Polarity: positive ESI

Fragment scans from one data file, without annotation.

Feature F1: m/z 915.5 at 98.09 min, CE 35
strong (>30%): 898.0 852.5 843.1 829.5 803.5 798.0 792.0 753.0 751.7 696.2 695.2 689.6 688.5 575.3 450.2 345.3
medium (5-30%): 871.3 848.6

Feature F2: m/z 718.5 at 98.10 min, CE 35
strong (>30%): 706.9 704.8 703.0 700.0 575.3 485.1 460.3
medium (5-30%): 705.5 702.3 701.4 626.3 625.5 596.7 586.3 467.3 440.4 353.2 345.3

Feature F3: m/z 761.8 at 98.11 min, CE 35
strong (>30%): 743.9
medium (5-30%): 747.1
weak (<5%): 750.0 748.7 745.3 742.9 717.1 697.1

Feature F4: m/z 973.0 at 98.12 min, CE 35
strong (>30%): 958.6 957.5 956.0 955.2 903.5 695.7
medium (5-30%): 912.2 908.7 899.3 896.9 845.0 816.7 736.0 663.4 660.4 567.6 547.3 356.3

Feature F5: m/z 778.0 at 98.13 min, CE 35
strong (>30%): 660.5 600.0
medium (5-30%): 764.5 760.4 759.7 757.5 661.5 643.6 625.2 616.9 591.5 590.8 567.5 564.4 555.4 469.4 330.7 322.3

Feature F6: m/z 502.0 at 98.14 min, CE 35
strong (>30%): 484.3 483.5 457.7 441.0 438.0
medium (5-30%): 492.6 482.8 460.9 444.3 429.4 389.7 384.2 383.4 382.3 381.0 365.2 299.1 265.1

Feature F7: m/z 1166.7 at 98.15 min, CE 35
strong (>30%): 970.7 823.6 660.6
medium (5-30%): 1148.4 1092.3 1053.0 996.5 867.5 824.7 739.4 661.5 625.5 526.3 469.2
weak (<5%): 1091.5 979.7 971.6 597.5

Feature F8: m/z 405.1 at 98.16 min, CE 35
strong (>30%): 387.3 386.3 361.8 360.7 286.9
medium (5-30%): 404.7 396.5 395.7 378.7 365.0 362.9 359.9 347.1 344.8 336.8 331.7 328.6 230.8

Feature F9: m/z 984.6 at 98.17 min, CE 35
strong (>30%): 972.9 966.6
medium (5-30%): 974.7 970.3 967.5 964.7 909.5 901.3 899.9 836.7 813.5 796.9 780.0 713.9 688.3 652.5 649.0 597.0

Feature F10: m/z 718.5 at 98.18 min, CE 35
strong (>30%): 705.8 704.8 702.8 625.9 575.6 460.4
medium (5-30%): 706.7 703.8 702.0 700.5 698.7 651.5 597.4 587.5 577.6 467.4 450.2 353.2

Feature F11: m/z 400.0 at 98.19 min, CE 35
strong (>30%): 381.4 307.4 263.1
medium (5-30%): 399.9 390.9 385.2 382.2 358.0 339.3 335.4 325.3 324.2 306.5 273.1 255.1 254.4 227.1 128.9

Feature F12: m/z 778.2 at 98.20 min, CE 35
strong (>30%): 660.5 599.8
medium (5-30%): 765.8 762.1 759.9 702.5 661.5 643.5 625.3 616.9 600.5 590.9 567.4 564.4 556.2 469.3 412.4 322.4

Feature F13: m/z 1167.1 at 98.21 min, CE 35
strong (>30%): 970.7 823.6 660.6
medium (5-30%): 1148.8 1092.6 1053.1 997.5 996.4 971.6 867.6 824.7 661.6 643.6 625.4 526.3
weak (<5%): 1091.6 1053.8 979.5

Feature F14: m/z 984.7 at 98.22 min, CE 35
strong (>30%): 969.1 967.7 966.7 965.7 953.7 916.1 913.7 912.6 901.9 895.0 834.0 813.3 758.7 739.0 670.5
medium (5-30%): 920.6 744.2 473.6

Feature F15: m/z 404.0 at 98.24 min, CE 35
strong (>30%): 403.7 386.2 385.2 359.0
medium (5-30%): 395.0 376.1 362.4 361.3 332.1 331.0 330.1 329.1 327.4 288.2 287.2 283.1 269.9 262.3

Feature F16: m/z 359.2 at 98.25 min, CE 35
strong (>30%): 341.1 299.0
medium (5-30%): 359.1 340.1 336.1 332.8 317.0 315.8 315.0 303.1 298.2 295.2 289.0 288.3 286.2 283.9 277.2 250.2

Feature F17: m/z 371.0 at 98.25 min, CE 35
strong (>30%): 370.6 353.1 352.2
medium (5-30%): 354.7 348.0 347.2 328.3 327.1 326.2 314.0 312.7 310.2 296.1 283.9 262.9 257.0 224.1 200.9

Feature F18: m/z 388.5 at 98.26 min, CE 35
strong (>30%): 371.3 370.1 365.0 347.0 344.0
medium (5-30%): 388.7 364.2 362.8 360.1 347.9 345.6 332.3 327.9 314.2 268.3 262.0 261.1 233.7

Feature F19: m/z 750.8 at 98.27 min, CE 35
strong (>30%): 738.5 733.4 665.6 661.5 565.4 485.3 475.5 468.3
medium (5-30%): 739.3 734.5 732.6 622.2 508.3 467.3 450.4 422.1 354.2 353.2

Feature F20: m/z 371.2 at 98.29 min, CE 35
strong (>30%): 371.0 353.2 352.2 347.7 327.1 297.0
medium (5-30%): 362.9 354.4 335.7 329.9 329.0 314.6 301.4 285.1 259.1 257.1 235.1 200.8

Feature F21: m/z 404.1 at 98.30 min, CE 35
strong (>30%): 403.8 394.9 386.4 385.3 380.7 359.0
medium (5-30%): 404.5 389.2 379.1 360.2 344.9 344.2 343.4 340.3 332.3 331.2 288.0 270.2

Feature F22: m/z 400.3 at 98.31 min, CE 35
strong (>30%): 382.1
medium (5-30%): 390.5 387.7 385.1 383.2 376.9 359.1 356.4 355.7 339.9 337.9 330.5 326.2 325.3 324.3 314.0 307.2 280.0

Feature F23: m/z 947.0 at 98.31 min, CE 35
strong (>30%): 929.5 928.9
medium (5-30%): 942.0 933.6 932.3 927.9 890.2 882.7 880.3 864.6 862.1 859.5 804.8 791.9 575.3 507.7
weak (<5%): 762.7 543.8

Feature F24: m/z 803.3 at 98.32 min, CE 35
strong (>30%): 786.9 786.0 460.3
medium (5-30%): 788.6 784.7 759.5 744.7 737.9 736.8 733.9 720.1 688.6 634.6 630.6 602.4 569.4 537.5 345.4

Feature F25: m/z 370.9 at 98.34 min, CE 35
strong (>30%): 353.0 352.1
medium (5-30%): 370.9 355.1 347.8 334.3 330.0 329.1 327.4 326.2 325.1 310.1 306.1 300.7 297.4 256.7 224.1 200.8

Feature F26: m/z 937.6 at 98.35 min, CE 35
strong (>30%): 924.2 919.9
medium (5-30%): 922.4 920.8 877.7 875.9 859.8 857.8 855.9 826.9 823.5 821.1 819.8 814.3 809.0 740.0 714.7 681.3

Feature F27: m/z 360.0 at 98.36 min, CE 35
strong (>30%): 359.6 349.7 342.2 341.3 336.2 317.1 316.1 299.0 272.1 232.2
medium (5-30%): 350.8 333.0 315.1 302.0 298.1 233.9 231.0 205.7

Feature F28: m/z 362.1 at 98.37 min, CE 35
strong (>30%): 344.3 343.4 335.8 334.0 318.9 317.9 290.0
medium (5-30%): 353.0 350.3 345.2 321.9 316.8 307.3 306.2 292.0 287.8 235.1 221.5

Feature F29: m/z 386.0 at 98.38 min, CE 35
strong (>30%): 386.0 368.2 367.2 249.0
medium (5-30%): 376.6 365.2 362.9 343.0 342.1 340.8 329.1 323.3 315.1 276.7 265.1 258.0 230.2 119.0

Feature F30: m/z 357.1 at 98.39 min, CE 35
strong (>30%): 357.0 339.2 338.2 313.0 286.9 269.1
medium (5-30%): 351.9 328.7 301.1 297.4 296.3 285.9 284.9 282.1 275.3 230.1 171.1 138.0

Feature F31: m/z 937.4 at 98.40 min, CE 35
strong (>30%): 919.9
medium (5-30%): 917.7 895.2 874.3 817.6 631.6 461.1 371.2
weak (<5%): 928.3 921.6 892.7 877.8 737.0 672.4 443.6

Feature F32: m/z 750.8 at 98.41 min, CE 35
strong (>30%): 738.7 733.1 665.7 661.5 485.3 475.5 468.3
medium (5-30%): 705.6 622.1 566.0 565.4 476.5 467.2 450.2 440.2 422.1 354.2 353.1

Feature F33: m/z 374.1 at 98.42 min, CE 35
strong (>30%): 374.0 363.8 358.1 356.1 355.3 351.0 350.0 329.5 313.1 309.9 187.2
medium (5-30%): 330.9 330.2 313.9 300.1 286.3 253.9 246.8

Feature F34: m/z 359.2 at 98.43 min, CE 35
strong (>30%): 298.9
medium (5-30%): 352.9 347.2 342.1 341.1 340.2 335.6 332.4 318.1 317.0 316.2 314.9 303.1 301.1 293.4 289.0 287.0 232.0

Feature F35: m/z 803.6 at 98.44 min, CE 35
strong (>30%): 788.5 786.2
medium (5-30%): 787.5 759.7 758.8 745.5 729.9 728.6 694.6 688.7 684.6 683.9 676.7 675.6 498.3 495.4 417.2 345.3

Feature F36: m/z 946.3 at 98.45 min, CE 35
strong (>30%): 929.2 928.5
medium (5-30%): 933.6 874.6 830.9 828.7 813.2 773.2 762.1 753.9 750.8 720.9 698.6 641.0 614.6 581.9 557.5 510.2

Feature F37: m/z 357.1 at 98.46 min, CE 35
strong (>30%): 357.0 339.3 313.2 287.1
medium (5-30%): 340.1 338.6 337.8 334.8 329.4 314.3 297.1 292.9 286.1 285.0 282.9 271.0 269.0 215.1

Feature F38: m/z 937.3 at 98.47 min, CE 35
strong (>30%): 919.9
medium (5-30%): 867.9
weak (<5%): 918.9

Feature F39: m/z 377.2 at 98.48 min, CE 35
strong (>30%): 360.2 359.3 358.5 357.3 335.2 332.9 332.0
medium (5-30%): 365.5 348.9 336.0 333.9 321.2 317.0 305.9 304.8 249.5 245.1 234.5

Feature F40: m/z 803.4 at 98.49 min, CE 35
strong (>30%): 791.4 788.2
medium (5-30%): 793.3 789.6 786.5 758.6 740.0 738.6 730.4 695.0 688.6 669.5 651.6 618.6 603.4 592.5 460.6 450.2

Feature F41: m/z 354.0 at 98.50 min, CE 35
strong (>30%): 336.2 335.3 310.1 283.2
medium (5-30%): 354.0 344.9 342.7 330.7 313.0 312.1 297.4 295.8 293.9 280.2 263.8 188.9 171.0 147.2

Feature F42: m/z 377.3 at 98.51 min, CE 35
strong (>30%): 367.9 359.1 332.4 320.8 170.1
medium (5-30%): 360.3 353.8 348.8 336.1 334.9 333.9 333.0 319.2 313.2 302.5 291.1 234.2 190.9

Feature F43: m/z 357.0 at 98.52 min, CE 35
strong (>30%): 339.2 338.2 296.1 286.9 285.9 284.9 269.0
medium (5-30%): 347.8 346.6 313.1 301.1 299.9 297.0 283.1 272.7 271.0 252.1 229.9

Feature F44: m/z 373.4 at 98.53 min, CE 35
strong (>30%): 362.9 358.3 357.6 356.2 355.1 349.7 313.1 297.3 245.9 187.0
medium (5-30%): 364.1 362.0 345.0 332.0 329.8 314.1 299.9 203.6

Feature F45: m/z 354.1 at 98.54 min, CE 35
strong (>30%): 354.0 344.5 336.2 335.2 309.8 283.2
medium (5-30%): 348.1 337.2 330.9 330.2 328.8 325.9 313.4 312.6 310.9 295.0 289.9 282.1

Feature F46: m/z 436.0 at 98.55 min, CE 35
strong (>30%): 418.3 417.3 407.9 345.9 304.2 288.0
medium (5-30%): 426.8 412.6 392.3 391.4 379.2 376.9 373.5 363.9 362.7 307.3 262.2 211.8

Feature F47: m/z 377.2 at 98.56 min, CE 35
strong (>30%): 367.1 360.3 359.2 334.0 333.1 319.2
medium (5-30%): 374.5 358.6 353.3 348.8 338.5 335.8 332.1 316.9 313.1 303.2 270.1 259.1

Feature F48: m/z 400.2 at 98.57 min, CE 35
strong (>30%): 400.0 382.3 381.3 307.3
medium (5-30%): 385.1 384.3 372.0 358.9 358.0 356.7 344.2 336.3 325.5 324.0 272.8 264.2 254.9 227.1

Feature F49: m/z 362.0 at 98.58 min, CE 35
strong (>30%): 362.3 352.4 344.4 343.1 319.0 317.8 316.9 287.2
medium (5-30%): 359.3 337.9 335.6 321.0 305.5 304.5 302.2 288.2 286.0 285.2

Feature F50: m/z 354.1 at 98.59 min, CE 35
strong (>30%): 353.8 337.1 336.1 335.3 312.8 283.2
medium (5-30%): 344.8 339.2 330.3 311.0 310.2 309.6 308.7 300.3 292.1 282.2 264.0 237.9

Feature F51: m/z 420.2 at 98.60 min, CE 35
strong (>30%): 419.9 410.9 403.2 402.2
medium (5-30%): 405.4 401.5 396.7 391.9 379.0 375.2 364.0 363.1 359.6 356.1 345.4 330.1 275.8 274.7

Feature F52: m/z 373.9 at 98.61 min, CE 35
strong (>30%): 373.9 358.3 357.2 356.2 355.1 332.1 329.2 317.2 302.3 299.2 187.1
medium (5-30%): 365.2 350.0 330.0 310.1 300.4 247.1 244.6

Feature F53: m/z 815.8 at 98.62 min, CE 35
strong (>30%): 803.7 799.6 796.5 795.9 640.9
medium (5-30%): 800.6 774.2 748.6 732.8 731.2 702.3 688.8 679.0 673.4 665.4 658.3 602.5 565.3

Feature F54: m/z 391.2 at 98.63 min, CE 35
strong (>30%): 382.3 379.4 374.3 373.3 372.3 368.0 367.3 362.7 350.1 347.1 319.2 318.0 275.1
medium (5-30%): 385.6 376.8 335.2 320.7 316.7

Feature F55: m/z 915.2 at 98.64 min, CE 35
strong (>30%): 842.3 829.3 803.5 797.4 786.4 751.7 695.3 690.6 689.5 688.5 575.5 460.3
medium (5-30%): 901.4 838.2 798.5 753.8 566.7 345.3

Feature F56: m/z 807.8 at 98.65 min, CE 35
strong (>30%): 792.6 788.7 787.7 671.5 487.4
medium (5-30%): 799.5 798.1 767.7 764.4 744.8 715.9 700.5 692.7 674.7 620.8 619.1 515.3 458.3

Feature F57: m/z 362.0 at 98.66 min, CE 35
strong (>30%): 344.2 343.3 318.9 318.0 317.0 303.2
medium (5-30%): 360.3 358.1 339.0 335.9 334.6 320.2 304.3 302.0 289.9 289.0 288.1 287.3

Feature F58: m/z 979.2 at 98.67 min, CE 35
strong (>30%): 967.2 961.6 860.1 741.8 725.6
medium (5-30%): 962.6 909.8 890.5 865.6 849.7 805.6 720.1 713.5 670.1 667.0 652.7 596.4 518.3

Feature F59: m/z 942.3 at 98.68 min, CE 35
strong (>30%): 924.9 924.1
medium (5-30%): 936.7 932.3 928.7 921.7 818.1 748.3 695.5 491.3 383.2
weak (<5%): 933.1 925.7 848.6 715.8 688.3 627.7 508.3

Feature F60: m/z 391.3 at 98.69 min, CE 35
strong (>30%): 382.1 374.4 373.1 367.9 347.1
medium (5-30%): 391.1 379.9 365.6 362.9 355.2 350.2 348.0 335.0 334.1 331.3 319.1 300.9 263.0

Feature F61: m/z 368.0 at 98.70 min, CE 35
strong (>30%): 350.3 349.3 293.1
medium (5-30%): 368.0 362.5 358.3 351.4 340.2 325.0 324.1 323.2 310.8 309.6 297.4 295.2 294.1 277.9 252.0

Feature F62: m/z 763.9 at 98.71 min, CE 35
strong (>30%): 746.2
medium (5-30%): 752.0 748.0 747.1 743.5
weak (<5%): 749.9 748.8 719.9 636.6

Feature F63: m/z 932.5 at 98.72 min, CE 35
strong (>30%): 919.5 917.7 916.5 914.2 870.6
medium (5-30%): 921.1 918.6 915.2 865.1 859.7 853.4 841.4 778.0 769.5 648.4 638.1 557.2 345.5

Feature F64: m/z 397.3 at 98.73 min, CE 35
strong (>30%): 379.4 323.3 305.4

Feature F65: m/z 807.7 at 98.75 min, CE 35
strong (>30%): 797.3 795.1 788.4 787.4 746.3 718.4
medium (5-30%): 793.7 792.2 790.2 789.6 750.8 739.4 725.1 688.4 652.9 411.3 355.3 291.4

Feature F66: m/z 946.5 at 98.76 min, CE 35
strong (>30%): 928.7
medium (5-30%): 933.3 931.4 927.0 876.0 831.0
weak (<5%): 878.1 872.9 838.2 823.2 642.0

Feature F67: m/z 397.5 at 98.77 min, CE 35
strong (>30%): 379.4 323.3 305.3

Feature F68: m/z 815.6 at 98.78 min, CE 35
strong (>30%): 803.4 801.7 797.8 795.9
medium (5-30%): 815.2 798.7 774.2 771.7 754.8 741.6 723.0 706.1 698.6 668.5 646.9 547.9 517.3 476.5

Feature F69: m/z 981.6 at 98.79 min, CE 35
strong (>30%): 971.6 967.6 963.1 935.0 920.6 918.9 918.3 915.8 910.1 766.5 609.3 568.4 481.4
medium (5-30%): 970.9 963.7 812.0 661.4 310.3

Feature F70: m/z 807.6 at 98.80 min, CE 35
strong (>30%): 792.2 790.5 748.9 746.5 630.0
medium (5-30%): 799.5 798.1 789.7 739.5 725.9 720.7 689.0 687.7 656.0 653.8 597.1 561.0 470.2

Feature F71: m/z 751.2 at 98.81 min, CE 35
strong (>30%): 733.3 666.2 665.4 661.5 622.1 565.5 485.4 475.3 468.4 467.3
medium (5-30%): 741.7 734.2 731.7 730.7 440.2 422.3 354.2 353.1

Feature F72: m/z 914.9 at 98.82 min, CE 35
strong (>30%): 903.3 829.4 803.5 791.8 785.9 695.0 689.5 688.5
medium (5-30%): 899.4 894.8 852.5 752.9 752.0 695.6 576.6 575.4 485.3 460.5

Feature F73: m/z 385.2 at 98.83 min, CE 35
strong (>30%): 384.9 367.2 366.1 311.3 249.1
medium (5-30%): 382.1 376.2 369.3 368.1 361.9 356.9 344.6 342.8 329.1 325.1 324.2 258.8 245.1

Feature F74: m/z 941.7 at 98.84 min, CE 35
strong (>30%): 924.1 921.5
medium (5-30%): 926.4 878.3 873.3 871.6 870.6 860.3 848.8 821.3 769.9 767.7 741.7 724.1 715.1 683.6 658.3 653.0
